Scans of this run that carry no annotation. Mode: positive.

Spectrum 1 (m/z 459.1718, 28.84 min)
383.2980 ... 100 | 299.9250 ... 54 | 240.0531 ... 50 | 239.1100 ... 55 | 226.0320 ... 66
225.0370 ... 92 | 222.1801 ... 38 | 167.0300 ... 52 | 159.0271 ... 60 | 148.9810 ... 53

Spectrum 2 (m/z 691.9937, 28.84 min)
633.8381 ... 31 | 584.0430 ... 21 | 552.0031 ... 100 | 524.9250 ... 38 | 510.1660 ... 25
509.7970 ... 22 | 482.7440 ... 22 | 468.7531 ... 18 | 467.8880 ... 27 | 383.8880 ... 16

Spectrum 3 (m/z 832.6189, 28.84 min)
773.5590 ... 47 | 649.5580 ... 100 | 627.5681 ... 13 | 341.2860 ... 4 | 184.0430 ... 73
146.9530 ... 17

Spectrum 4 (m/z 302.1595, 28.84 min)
284.1720 ... 12 | 213.0790 ... 14 | 202.1930 ... 11 | 163.0310 ... 8 | 141.0011 ... 10
102.0160 ... 21 | 99.0600 ... 100 | 71.0100 ... 11 | 56.9991 ... 15 | 54.9731 ... 16

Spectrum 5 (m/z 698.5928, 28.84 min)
523.5031 ... 76 | 453.4160 ... 100 | 425.3430 ... 82 | 369.1551 ... 30 | 299.2110 ... 37
295.0441 ... 37 | 239.0801 ... 64 | 225.0060 ... 59 | 221.1160 ... 52 | 95.0830 ... 33

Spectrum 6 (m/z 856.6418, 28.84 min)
797.5450 ... 19 | 674.0220 ... 5 | 673.5120 ... 58 | 651.6180 ... 6 | 184.0331 ... 100
146.9311 ... 12 | 86.1130 ... 12

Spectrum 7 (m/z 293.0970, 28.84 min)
275.1850 ... 13 | 251.0831 ... 10 | 236.9650 ... 8 | 196.8570 ... 7 | 181.0650 ... 8
148.9290 ... 44 | 123.0110 ... 83 | 101.0701 ... 100 | 95.0661 ... 8 | 57.0471 ... 17

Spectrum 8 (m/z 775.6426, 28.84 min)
716.4990 ... 34 | 651.6201 ... 34 | 592.5811 ... 52 | 570.6270 ... 22 | 315.3011 ... 23
314.2260 ... 15 | 184.9960 ... 20 | 184.0921 ... 100 | 147.0161 ... 33 | 86.0471 ... 12

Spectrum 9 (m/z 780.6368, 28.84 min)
721.5690 ... 41 | 600.5640 ... 3 | 597.5520 ... 92 | 575.5370 ... 27 | 262.2680 ... 10
184.0531 ... 100 | 147.0051 ... 35 | 86.0920 ... 20

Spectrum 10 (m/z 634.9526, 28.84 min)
601.5460 ... 75 | 581.3830 ... 12 | 554.9890 ... 9 | 512.9000 ... 10 | 470.9310 ... 8
339.3240 ... 100 | 337.3451 ... 89 | 97.1201 ... 7 | 95.0060 ... 9 | 83.1011 ... 7

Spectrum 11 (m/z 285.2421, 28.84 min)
268.9360 ... 90 | 144.0120 ... 84 | 143.0381 ... 83 | 142.0880 ... 88 | 109.1080 ... 34
99.1130 ... 100 | 88.0611 ... 52 | 71.0190 ... 39 | 56.9631 ... 89 | 54.9410 ... 38

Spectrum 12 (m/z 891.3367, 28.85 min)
875.2991 ... 12 | 748.4481 ... 6 | 624.5671 ... 6 | 315.3100 ... 100 | 314.3410 ... 69
184.0301 ... 11 | 104.0840 ... 3

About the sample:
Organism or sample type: Homo sapiens
Instrument: Orbitrap Eclipse
Sample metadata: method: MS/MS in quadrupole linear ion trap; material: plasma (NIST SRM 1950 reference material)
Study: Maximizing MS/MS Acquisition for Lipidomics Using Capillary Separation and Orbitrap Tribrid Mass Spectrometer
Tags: lipidomics, nanoLC, tribrid instrument
Accession: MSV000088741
